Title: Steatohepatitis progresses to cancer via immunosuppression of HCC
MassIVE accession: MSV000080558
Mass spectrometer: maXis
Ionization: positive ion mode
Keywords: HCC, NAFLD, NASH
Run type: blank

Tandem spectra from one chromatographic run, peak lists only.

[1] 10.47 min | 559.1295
80.9487:5 223.0645:6 224.0598:5 227.0350:5 301.0532:6 371.1033:6 372.1032:13 373.0947:6 420.0528:6 559.1242:100

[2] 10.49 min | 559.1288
184.8825:5 225.0388:8 373.0945:7 373.1096:8 374.0974:9 420.8823:6 556.5285:8 557.3936:6 557.5527:7 559.1295:100

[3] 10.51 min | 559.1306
158.9678:5 159.1429:4 254.2841:6 269.8022:5 301.0588:5 373.0994:5 427.1573:5 511.2865:5 538.4252:6 559.1299:100

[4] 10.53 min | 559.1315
225.0463:16 282.0469:9 299.2764:10 352.2437:9 373.0960:13 385.4038:10 429.3200:9 524.7206:9 556.5257:13 559.1307:100

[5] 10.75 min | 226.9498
90.9781:100 158.9615:62 161.9686:54 184.0238:70 184.9512:30 184.9848:31 186.9794:20 202.9680:19 212.1394:22 221.1486:74

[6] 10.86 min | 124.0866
80.0536:5 124.0862:100

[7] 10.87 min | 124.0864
115.9610:3 124.0867:100

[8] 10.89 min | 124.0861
115.9625:4 124.0864:100

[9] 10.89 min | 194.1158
134.0718:9 135.0398:18 135.0911:9 159.9897:7 170.9434:8 177.0210:12 194.1143:100

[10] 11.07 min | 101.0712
100.0114:12 100.0744:16 100.5126:15 101.0716:100 101.5116:12

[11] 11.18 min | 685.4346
79.0599:8 184.0750:6 226.9014:6 233.1673:5 282.2799:5 385.7372:6 389.2472:9 515.8972:7 661.4567:8 685.4368:100

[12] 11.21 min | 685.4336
181.1046:5 206.1259:6 254.3013:5 295.1745:5 329.0929:5 372.2673:8 400.9028:6 603.2894:5 667.4944:6 685.4335:100

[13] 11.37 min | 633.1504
223.0603:8 224.0643:4 225.0424:10 227.0387:4 355.0710:7 357.0606:5 371.0949:10 373.1013:14 447.1140:11 633.1489:100

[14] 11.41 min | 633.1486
223.0634:6 225.0418:8 227.0400:10 266.1376:10 297.0702:6 357.0623:21 372.0986:10 373.0970:17 630.6129:5 633.1499:100

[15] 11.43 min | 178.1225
119.0508:34 135.9229:5 148.0980:9 153.9327:6 155.9805:8 160.0780:9 178.1199:100

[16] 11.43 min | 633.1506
167.0537:9 184.0793:13 223.0584:17 287.0139:9 344.8989:9 357.0737:16 358.0378:8 361.1782:9 371.0937:10 633.1508:100

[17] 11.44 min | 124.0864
123.0430:1 123.0925:16 124.0395:22 124.0608:2 124.0864:100

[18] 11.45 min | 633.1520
90.9797:5 223.0693:5 225.0456:10 277.1351:5 299.0707:8 356.0667:7 371.0962:13 373.0986:8 403.9621:5 633.1512:100

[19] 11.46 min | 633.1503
195.0392:6 219.2038:7 225.0557:7 290.9313:8 357.0636:12 361.0295:7 371.0959:12 373.1042:11 490.1094:7 633.1533:100

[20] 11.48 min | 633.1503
209.9178:9 224.0544:9 266.1369:15 283.0280:9 322.2471:8 365.1882:9 373.1010:11 630.1928:7 631.3913:8 633.1489:100

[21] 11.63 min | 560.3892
236.1235:7 334.1706:5 448.2629:5 449.2646:8 488.7344:5 556.6772:5 557.4420:18 558.3739:6 558.4394:8 560.3902:100

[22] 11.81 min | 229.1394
119.9708:9 141.9849:8 163.9635:13 169.9420:10 172.0786:8 174.9889:8 184.8904:11 189.1015:7 204.9906:11 229.1405:100

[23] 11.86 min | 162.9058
101.0981:6 114.9812:4 117.9739:6 122.0724:6 122.1047:6 162.9064:100

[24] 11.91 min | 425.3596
90.9783:6 95.0854:6 165.0879:7 201.1678:7 310.8473:7 320.8416:7 382.7731:8 399.1125:7 401.7758:7 425.3555:100

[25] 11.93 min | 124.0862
84.0438:2 124.0860:100

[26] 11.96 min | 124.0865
115.9641:2 124.0867:100

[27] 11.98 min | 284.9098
84.0846:22 210.8834:23 228.8913:33 233.8965:31 251.8988:19 261.8943:100 262.8979:38 263.8884:43 279.9016:27 280.9037:55

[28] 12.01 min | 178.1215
119.0510:21 155.9183:8 178.1199:100

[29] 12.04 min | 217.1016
133.9290:5 135.9257:9 135.9700:7 153.9376:5 171.9424:7 171.9635:8 174.9591:7 177.1385:4 217.1041:100

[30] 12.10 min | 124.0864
96.0445:1 124.0865:100

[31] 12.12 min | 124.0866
83.0605:2 124.0863:100

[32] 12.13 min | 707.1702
175.1478:10 184.0703:17 225.0467:9 300.0568:8 372.1031:8 373.0704:7 373.0927:9 704.4825:8 705.4958:11 707.1671:100

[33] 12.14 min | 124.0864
84.0597:2 124.0864:100

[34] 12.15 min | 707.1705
89.9269:8 184.0726:20 226.0513:9 285.2430:9 300.0607:8 355.0683:9 448.1162:9 704.4353:10 705.4485:9 707.1735:100

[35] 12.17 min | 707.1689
162.9085:9 184.0716:21 284.7610:7 299.0703:24 355.0729:10 357.0659:15 371.0924:8 372.1065:7 564.3847:9 707.1678:100

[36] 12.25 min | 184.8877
114.9576:16 116.9707:27 117.9781:43 139.9906:13 140.9914:13 143.9564:51 161.9670:43 163.9587:17 179.9794:100 184.8897:62

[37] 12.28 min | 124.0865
83.0644:2 124.0863:100

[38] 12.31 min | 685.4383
137.0964:9 162.9087:8 190.9052:9 251.0161:10 261.2536:8 321.1402:8 336.6656:9 404.1955:9 683.4565:9 685.4434:100

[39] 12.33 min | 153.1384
141.0137:9 153.1367:100

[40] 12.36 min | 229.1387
119.9570:6 119.9762:8 129.9720:5 163.9629:11 181.9698:5 182.8926:5 183.9842:5 184.8846:7 189.1090:11 229.1388:100

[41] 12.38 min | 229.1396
84.0444:6 86.0630:7 119.9716:10 146.9536:6 163.9624:6 184.8875:15 189.1232:6 211.1165:6 212.1278:9 229.1394:100

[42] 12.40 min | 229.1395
107.0603:10 145.9557:8 148.0868:8 162.0461:11 163.9667:6 179.0295:8 184.8884:9 190.9061:5 229.1418:100

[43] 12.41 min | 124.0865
123.0900:11 123.9264:2 124.0378:12 124.0867:100 124.1385:2

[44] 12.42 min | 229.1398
90.9787:5 112.9115:6 119.9761:12 120.9772:6 145.9542:5 162.9004:7 163.9644:7 184.8829:13 188.1290:7 229.1396:100

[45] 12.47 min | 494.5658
158.9627:5 187.0349:3 228.9449:4 284.8125:15 325.8430:3 406.7356:3 447.8686:4 489.8008:4 492.5448:3 494.5644:100

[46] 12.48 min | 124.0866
115.9658:1 124.0865:100

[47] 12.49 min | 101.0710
89.0011:5 101.0715:100

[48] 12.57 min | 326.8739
90.9764:39 162.9102:22 220.9099:17 233.8944:61 243.8821:36 245.8762:17 261.8939:100 263.8872:33 264.8831:26 279.9055:52

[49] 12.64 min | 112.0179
79.0013:11 79.9984:12 88.0049:64 89.0056:23 97.0091:100 100.0107:20 106.0154:42 107.0099:13 109.0171:26 110.0194:28

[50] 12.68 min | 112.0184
88.0052:67 89.0039:23 91.0070:16 93.0023:21 97.0172:29 98.0086:81 100.0152:43 106.0157:79 109.0168:100 110.0148:51

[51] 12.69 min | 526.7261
130.9944:12 190.9017:100 191.9029:14 197.0749:13 208.9104:17 209.9094:10 282.2736:17 346.7928:11 354.8738:13 508.5329:19

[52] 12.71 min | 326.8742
158.9582:50 159.9715:19 229.1245:20 233.8951:23 243.8858:38 251.9096:21 261.8951:100 263.8868:30 279.9013:94 286.8064:19

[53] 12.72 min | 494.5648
160.9081:5 187.0350:4 284.8060:9 336.7964:4 352.8117:4 453.3345:11 454.3631:4 487.8078:7 492.5748:6 494.5652:100

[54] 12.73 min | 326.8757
90.9768:33 158.9635:49 192.8752:18 233.8960:41 243.8858:30 251.9088:26 261.8934:100 263.8863:18 279.9004:44 280.8984:20

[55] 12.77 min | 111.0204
88.0043:100 89.0044:37 97.0106:96 98.0082:70 102.9492:23 106.0161:65

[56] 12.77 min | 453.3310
80.9494:8 146.0321:4 187.0002:4 187.0350:19 193.1239:4 216.9192:5 236.9318:5 284.8101:17 362.7842:5 453.3342:100

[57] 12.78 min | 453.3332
90.9749:20 115.9637:14 187.0376:32 284.8088:20 285.8116:12 302.8225:9 370.7649:8 388.7800:19 415.1566:8 453.3335:100

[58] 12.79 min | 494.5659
158.9608:5 162.9068:6 184.8875:7 187.0344:11 256.9080:5 284.8147:8 448.7332:7 453.3371:11 492.5429:4 494.5646:100

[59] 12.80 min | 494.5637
158.9584:9 162.9121:9 187.0137:5 187.0386:5 260.1284:4 284.8090:7 302.8290:4 453.3328:28 492.5499:8 494.5654:100

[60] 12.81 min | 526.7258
158.0149:11 172.9365:13 188.8600:13 190.9006:100 226.9525:14 245.8874:11 300.2862:13 444.7192:13 445.9169:12 524.2769:11
